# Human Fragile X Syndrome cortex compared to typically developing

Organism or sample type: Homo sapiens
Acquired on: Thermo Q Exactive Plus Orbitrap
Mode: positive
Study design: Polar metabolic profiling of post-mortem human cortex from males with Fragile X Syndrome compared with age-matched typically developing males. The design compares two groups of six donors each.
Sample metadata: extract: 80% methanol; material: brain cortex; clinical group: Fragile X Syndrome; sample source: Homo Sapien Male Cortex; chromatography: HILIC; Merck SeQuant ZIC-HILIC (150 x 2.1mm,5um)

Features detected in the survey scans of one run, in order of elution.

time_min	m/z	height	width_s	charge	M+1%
11.59	760.079	4.5e5	19	-	-
11.59	844.420	3.8e5	15	-	-
11.59	911.812	3.3e5	15	-	-
11.59	911.891	3.2e5	13	-	-
11.59	760.146	3.1e5	25	-	-
11.59	786.185	3.0e5	16	-	-
11.59	712.138	3.0e5	17	-	-
11.59	633.706	3.0e5	10	-	-
11.59	691.285	2.9e5	12	-	-
11.59	786.117	2.7e5	7	-	-
11.59	735.851	2.2e5	13	-	-
11.59	876.857	2.2e5	19	-	-
11.59	759.946	2.2e5	15	3	90
11.59	633.484	1.8e5	9	-	-
11.62	712.669	6.0e5	16	-	-
11.62	670.747	5.5e5	12	-	-
11.62	691.164	5.4e5	17	-	-
11.62	690.981	5.2e5	9	-	-
11.62	735.657	4.9e5	13	-	-
11.62	712.511	4.5e5	10	-	-
11.62	786.287	3.8e5	22	-	-
11.62	691.194	3.7e5	25	-	-
11.62	911.932	3.5e5	19	-	-
11.62	786.427	2.8e5	17	-	-
11.62	651.785	2.6e5	15	-	-
11.62	949.927	2.5e5	9	-	-
11.62	814.299	2.3e5	13	-	-
11.62	633.679	2.2e5	25	-	-
11.62	691.345	2.2e5	15	3	89
11.62	876.936	2.2e5	13	-	-
11.62	814.227	1.9e5	22	-	-
11.62	690.588	1.7e5	19	-	-
11.62	424.102	1.6e5	19	-	-
11.62	670.280	1.4e5	22	-	-
11.62	693.559	1.4e5	10	-	-
11.62	670.332	1.4e5	13	-	-
11.64	735.592	6.0e5	12	-	-
11.64	735.690	5.8e5	13	-	-
11.64	691.133	5.5e5	10	-	-
11.64	760.179	4.8e5	10	-	-
11.64	651.755	4.3e5	16	-	-
11.64	712.544	4.1e5	22	-	-
11.64	651.584	3.6e5	28	-	-
11.64	735.722	3.6e5	12	-	-
11.64	911.971	3.3e5	13	-	-
11.64	735.496	3.1e5	26	-	-
11.64	670.218	3.0e5	15	-	-
11.64	912.091	2.9e5	12	-	-
11.64	991.141	2.5e5	10	-	-
11.64	912.013	2.2e5	12	-	-
11.64	341.003	2.2e5	26	-	-
11.64	949.760	2.1e5	12	-	-
11.64	633.567	2.1e5	15	-	-
11.64	616.498	1.7e5	16	-	-
11.64	670.599	1.5e5	19	-	-
11.67	712.575	5.4e5	15	-	-
11.67	735.561	5.3e5	16	-	-
11.67	760.044	5.0e5	12	-	-
11.67	712.793	4.7e5	19	-	-
11.67	691.225	4.4e5	17	-	-
11.67	712.856	4.0e5	13	-	-
11.67	651.554	3.6e5	15	-	-
11.67	949.846	2.7e5	13	-	-
11.67	616.553	2.5e5	10	-	-
11.69	786.323	3.9e5	19	-	-
11.69	760.245	3.5e5	12	-	-
11.69	690.952	3.2e5	20	-	-
11.69	877.012	2.5e5	12	-	-
11.69	737.079	1.1e5	13	-	-
11.71	735.787	4.6e5	15	-	-
11.71	814.334	4.5e5	20	-	-
11.71	712.825	4.3e5	10	-	-
11.71	651.669	3.9e5	17	-	-
11.71	786.358	3.6e5	19	-	-
11.71	760.213	3.1e5	19	-	-
11.71	814.262	2.7e5	16	-	-
11.71	949.970	2.4e5	16	-	-
11.71	673.069	1.8e5	23	-	-
11.71	673.275	1.6e5	20	-	-
11.74	670.954	4.5e5	16	-	-
11.74	738.205	3.2e5	6	-	-
11.74	786.219	3.2e5	25	-	-
11.74	735.820	2.7e5	19	-	-
11.74	651.698	2.7e5	19	-	-
11.74	653.981	2.5e5	12	-	-
11.74	633.652	2.3e5	10	-	-
11.74	911.853	1.6e5	13	-	-
11.76	670.777	4.2e5	6	-	-
11.76	738.268	2.8e5	7	-	-
11.76	786.393	2.8e5	17	-	-
11.76	933.663	2.2e5	9	-	-
11.76	712.888	2.2e5	22	-	-
11.76	814.371	1.9e5	10	-	-
11.76	693.587	1.8e5	10	-	-
11.76	671.453	1.6e5	10	-	-
11.79	760.013	3.1e5	9	-	-
11.79	690.554	2.0e5	20	-	-
11.84	189.135	5.1e5	20	-	-
11.84	633.595	2.3e5	16	-	-
11.84	786.149	1.1e5	12	-	-
11.86	735.755	3.7e5	12	-	-
11.86	142.948	1.3e5	71	-	-
11.88	933.830	3.5e5	10	-	-
11.88	205.118	1.1e5	16	-	-
11.91	183.110	1.3e5	17	-	-
11.93	933.775	2.6e5	17	-	-
11.93	690.708	1.8e5	9	-	-
11.93	760.046	1.7e5	10	-	-
11.96	988.409	2.5e5	12	-	-
11.96	220.925	8.8e4	28	-	-
11.98	988.465	3.1e5	16	-	-
11.98	714.977	2.5e5	10	-	-
11.98	115.081	1.7e5	20	-	-
11.98	693.556	1.2e5	13	-	-
12.03	714.892	2.1e5	28	-	-
12.03	988.879	1.8e5	29	-	-
12.03	712.607	1.6e5	9	-	-
12.03	934.108	1.2e5	20	-	-
12.05	988.525	2.3e5	33	-	-
12.05	933.997	1.9e5	28	-	-
12.05	779.519	1.8e5	16	-	-
12.05	523.998	1.4e5	22	-	-
12.08	714.726	2.7e5	41	-	-
12.08	712.731	2.5e5	19	-	-
12.08	252.134	1.5e5	19	-	-
12.10	779.609	1.7e5	12	-	-
12.10	988.936	1.5e5	13	-	-
12.10	128.954	1.5e5	41	-	-
12.10	673.129	7.0e4	15	-	-
12.13	884.578	1.5e5	22	-	-
12.13	988.349	1.3e5	7	-	-
12.13	693.678	8.7e4	10	-	-
12.15	814.296	1.5e5	10	-	-
12.15	988.406	1.2e5	6	-	-
12.18	712.668	1.5e5	23	-	-
12.18	884.630	1.4e5	9	-	-
12.18	89.060	7.4e4	36	-	-
12.22	487.213	1.4e5	18	-	-
12.22	325.161	7.7e4	10	-	-
12.22	284.961	7.6e4	23	-	-
12.25	234.077	2.3e5	109	-	-
12.25	932.996	1.3e5	10	-	-
12.25	884.472	1.1e5	23	-	-
12.27	691.043	1.9e5	7	-	-
12.27	659.592	8.7e4	22	-	-
12.27	599.165	7.0e4	17	-	-
12.27	132.089	6.9e4	13	-	-
12.32	144.982	4.5e5	17	-	-
12.32	157.170	4.2e5	79	-	-
12.32	735.657	1.7e5	9	-	-
12.32	714.392	9.1e4	10	-	-
12.32	779.698	8.6e4	16	-	-
12.32	172.170	7.0e4	15	-	-
12.32	188.176	6.3e4	10	-	-
12.35	670.865	1.1e5	6	-	-
12.35	159.100	7.0e4	13	-	-
12.37	133.101	6.9e4	9	-	-
12.39	118.123	9.5e4	19	-	-
12.39	934.052	9.0e4	23	-	-
12.39	991.054	7.7e4	13	-	-
12.39	991.309	7.1e4	13	-	-
12.39	83.086	6.3e4	23	-	-
12.39	131.163	6.0e4	15	-	-
12.39	107.071	6.0e4	22	-	-
12.42	659.671	1.8e5	34	-	-
12.42	884.682	1.8e5	17	-	-
12.42	715.140	1.2e5	19	-	-
12.42	670.955	9.4e4	13	-	-
12.42	988.994	8.5e4	23	-	-
12.42	112.087	6.3e4	25	-	-
12.42	80.050	5.7e4	9	-	-
12.44	988.525	2.0e5	28	-	-
12.44	659.746	1.8e5	7	-	-
12.44	714.475	1.6e5	35	-	-
12.44	712.638	1.1e5	33	-	-
12.44	612.838	9.6e4	15	-	-
12.47	254.147	3.1e5	25	-	-
12.47	988.936	1.3e5	20	-	-
12.47	933.498	1.0e5	12	-	-
12.47	212.212	6.9e4	25	-	-
12.47	280.162	6.7e4	23	-	-
12.47	89.071	6.7e4	22	-	-
12.47	254.135	6.5e4	10	-	-
12.49	714.642	2.8e5	60	-	-
12.49	218.186	2.8e5	45	-	-
12.49	786.252	1.6e5	7	-	-
12.49	670.806	1.5e5	20	-	-
12.49	712.573	1.0e5	13	-	-
12.49	316.285	7.8e4	26	-	-
12.49	232.176	7.1e4	10	-	-
12.52	714.558	2.3e5	7	-	-
12.52	117.102	7.5e4	49	-	-
12.52	120.089	6.6e4	28	-	-
12.52	128.107	6.3e4	26	-	-
12.54	443.253	3.7e5	22	-	-
12.54	988.640	2.9e5	10	-	-
12.54	197.129	2.1e5	22	-	-
12.54	233.163	1.7e5	22	-	-
12.54	198.112	1.6e5	25	-	-
12.54	276.155	1.4e5	23	-	-
12.54	158.083	1.1e5	25	-	-
12.54	218.150	8.4e4	17	-	-
12.56	215.139	4.0e5	23	-	-
12.56	659.825	2.5e5	10	-	-
12.56	933.552	1.8e5	44	-	-
12.56	714.977	1.7e5	28	-	-
12.56	147.119	1.3e5	16	-	-
12.59	714.809	3.2e5	16	-	-
12.59	691.132	2.4e5	25	-	-
12.59	988.877	2.2e5	16	-	-
12.59	147.118	1.2e5	19	-	-
12.59	735.593	1.1e5	16	-	-
12.59	368.138	9.2e4	17	-	-
12.59	95.086	6.1e4	13	-	-
12.61	988.582	3.2e5	6	-	-
12.61	933.829	2.8e5	7	-	-
12.61	276.071	2.5e5	19	-	-
12.61	286.056	2.2e5	17	-	-
12.61	988.466	2.0e5	15	-	-
12.61	200.139	1.9e5	20	-	-
12.61	204.171	1.2e5	29	-	-
12.61	210.197	1.2e5	166	-	-
12.61	241.155	7.7e4	20	-	-
12.61	130.090	7.6e4	13	-	-
12.64	304.066	5.7e5	19	1	14
12.64	360.032	2.2e5	17	-	-
12.64	712.761	1.9e5	10	-	-
12.64	148.110	1.8e5	23	-	-
12.64	108.073	1.6e5	23	-	-
12.64	651.127	1.6e5	10	-	-
12.64	212.055	1.6e5	15	-	-
12.64	167.082	1.0e5	33	-	-
12.64	651.641	1.0e5	15	-	-
12.64	735.658	9.6e4	15	-	-
12.64	212.085	8.3e4	32	-	-
12.64	178.035	7.8e4	19	-	-
12.64	184.073	7.3e4	33	-	-
12.66	367.134	6.0e5	17	-	-
12.66	85.085	3.9e5	20	-	-
12.66	258.061	1.6e5	19	-	-
12.66	112.076	1.4e5	23	-	-
12.66	468.182	1.1e5	9	-	-
12.66	315.187	8.0e4	13	-	-
12.66	712.222	7.5e4	19	-	-
12.68	358.200	4.8e5	20	-	-
12.68	255.097	4.5e5	36	-	-
12.68	659.902	1.7e5	22	-	-
12.68	194.045	1.6e5	20	-	-
12.68	214.099	1.1e5	42	-	-
12.68	101.108	1.0e5	19	-	-
12.68	212.106	9.3e4	41	-	-
12.68	141.091	7.9e4	12	-	-
12.71	735.560	1.8e5	6	-	-
12.71	932.883	7.3e4	9	-	-
12.73	366.040	1.7e5	23	-	-
12.73	735.494	1.3e5	16	-	-
12.73	171.100	8.0e4	17	-	-
12.73	884.577	7.3e4	7	-	-
12.76	209.075	1.2e5	33	-	-
12.76	691.162	9.6e4	10	-	-
12.78	169.095	5.8e5	28	-	-
12.78	191.077	2.8e5	29	-	-
12.78	210.109	1.9e5	31	-	-
12.78	884.735	1.1e5	9	-	-
12.78	133.101	5.9e4	22	-	-
12.81	271.143	1.6e5	49	-	-
12.81	250.051	1.6e5	55	-	-
12.83	612.766	1.1e5	9	-	-
12.85	76.076	5.4e4	12	-	-
12.88	111.056	6.7e4	19	-	-
12.88	159.157	5.5e4	13	-	-
12.88	172.112	4.7e4	9	-	-
12.90	172.170	7.1e4	35	-	-
12.90	193.134	6.6e4	17	-	-
12.93	138.074	1.9e5	35	-	-
13.00	94.066	9.7e4	73	-	-
13.00	95.086	6.6e4	19	-	-
13.00	118.082	6.2e4	13	-	-
13.00	164.128	6.2e4	13	-	-
13.02	884.786	1.4e5	19	-	-
13.05	215.223	8.1e4	48	-	-
13.07	884.893	1.1e5	23	-	-
13.07	220.925	6.1e4	20	-	-
13.10	934.053	1.7e5	10	-	-
13.10	884.525	1.7e5	12	-	-
13.10	175.106	1.3e5	17	-	-
13.10	714.978	1.2e5	19	-	-
13.10	721.093	1.1e5	12	-	-
13.12	175.111	5.5e5	19	-	-
13.12	89.071	6.4e4	26	-	-
13.12	143.040	5.9e4	25	-	-
13.14	157.108	1.9e5	32	-	-
13.17	159.100	7.2e4	28	-	-
13.19	219.083	3.1e5	23	-	-
13.19	238.115	1.9e5	25	-	-
13.19	933.940	1.3e5	25	-	-
13.19	175.102	9.2e4	19	-	-
13.22	933.774	2.3e5	19	-	-
13.22	714.473	1.1e5	23	-	-
13.24	933.885	3.4e5	13	-	-
13.24	349.230	2.7e5	14	-	-
13.24	204.226	2.3e5	99	-	-
13.24	371.212	1.9e5	14	-	-
13.24	933.662	1.6e5	32	-	-
13.24	114.103	1.3e5	28	-	-
13.27	988.466	1.7e5	49	-	-
13.27	179.090	1.7e5	25	-	-
13.27	292.198	1.6e5	16	-	-
13.27	213.075	1.5e5	19	-	-
13.27	235.057	1.1e5	17	-	-
13.27	143.154	7.0e4	35	-	-
13.29	175.125	4.7e5	26	-	-
13.29	175.131	1.7e5	22	-	-
13.29	175.133	8.8e4	35	-	-
13.29	83.086	7.4e4	36	-	-
13.31	175.129	4.1e5	23	-	-
13.31	691.133	1.6e5	15	-	-
13.34	130.590	2.1e5	23	-	-
13.34	884.682	9.8e4	9	-	-
13.34	304.161	5.8e4	9	-	-
13.36	122.578	2.1e5	29	-	-
13.36	112.087	1.7e5	41	-	-
13.36	988.879	9.3e4	13	-	-
13.36	243.145	9.1e4	15	-	-
13.39	714.809	1.7e5	19	-	-
13.39	201.098	1.6e5	26	-	-
13.39	714.726	1.4e5	23	-	-
13.39	99.074	1.0e5	16	-	-
13.41	884.734	1.5e5	13	-	-
13.43	137.107	9.7e4	45	-	-
13.43	85.077	9.6e4	35	-	-
13.43	99.092	9.1e4	48	-	-
13.43	143.118	6.5e4	10	-	-
13.46	884.897	7.2e4	25	-	-
13.48	988.761	1.3e5	15	-	-
13.56	212.212	4.8e4	29	-	-
13.56	123.081	4.4e4	10	-	-
13.58	659.825	6.6e4	15	-	-
13.58	143.154	5.2e4	47	-	-
13.60	884.841	8.2e4	25	-	-
13.60	164.128	5.7e4	63	-	-
13.65	933.608	1.0e5	13	-	-
13.65	760.011	8.7e4	10	-	-
13.65	105.070	4.9e4	16	-	-
13.70	201.973	6.0e4	50	-	-
13.73	243.186	1.2e5	28	-	-
13.73	988.820	1.2e5	37	-	-
13.73	172.112	8.1e4	29	-	-
13.73	167.154	7.6e4	70	-	-
13.73	134.118	5.4e4	29	-	-
13.73	86.006	4.0e4	10	-	-
13.73	202.217	3.8e4	13	-	-
13.75	81.070	5.5e4	17	-	-
13.75	106.087	4.9e4	47	-	-
13.82	933.719	1.4e5	32	-	-
13.82	181.031	4.2e4	16	-	-
13.85	144.102	4.5e4	23	-	-
13.85	140.011	4.2e4	12	-	-
13.90	118.091	5.3e4	26	-	-
13.92	313.176	3.7e4	12	-	-
13.94	659.747	6.7e4	7	-	-
13.94	125.020	4.5e4	12	-	-
13.94	130.123	4.1e4	25	-	-
13.97	714.476	6.5e4	9	3	83
13.99	659.670	6.3e4	15	-	-
14.02	222.112	4.9e4	10	-	-
14.02	139.050	4.5e4	58	-	-
14.02	169.134	4.2e4	22	-	-
14.02	161.980	4.1e4	23	-	-
14.04	305.218	1.7e5	50	-	-
14.04	988.645	1.2e5	10	-	-
14.07	219.174	4.0e4	25	-	-
14.09	933.717	1.4e5	7	-	-
14.09	714.558	6.7e4	10	-	-
14.09	232.170	4.5e4	15	-	-
14.09	220.133	3.8e4	12	-	-
14.12	933.942	9.9e4	32	-	-
14.12	748.278	4.5e4	18	-	-
14.16	118.090	5.2e4	28	-	-
14.16	111.117	3.9e4	12	-	-
14.19	175.131	4.5e4	51	-	-
14.24	169.097	4.7e4	20	-	-
14.26	240.142	5.4e4	50	-	-
14.26	101.116	5.1e4	31	-	-
14.26	297.242	4.4e4	23	-	-
14.26	218.211	4.1e4	18	-	-
14.26	213.094	4.1e4	39	-	-
14.29	193.095	4.5e4	15	-	-
14.29	251.200	4.1e4	25	-	-
14.31	163.075	4.7e4	19	-	-
14.31	252.170	4.7e4	10	-	-
14.31	242.175	4.1e4	16	-	-
14.33	933.664	1.4e5	28	-	-
14.33	212.164	4.1e4	38	-	-
14.33	255.232	3.3e4	12	-	-
14.36	775.956	7.1e4	13	-	-
14.36	118.091	5.9e4	35	-	-
14.36	253.216	4.1e4	22	-	-
14.38	140.004	4.0e4	7	-	-
14.41	988.643	1.3e5	13	-	-
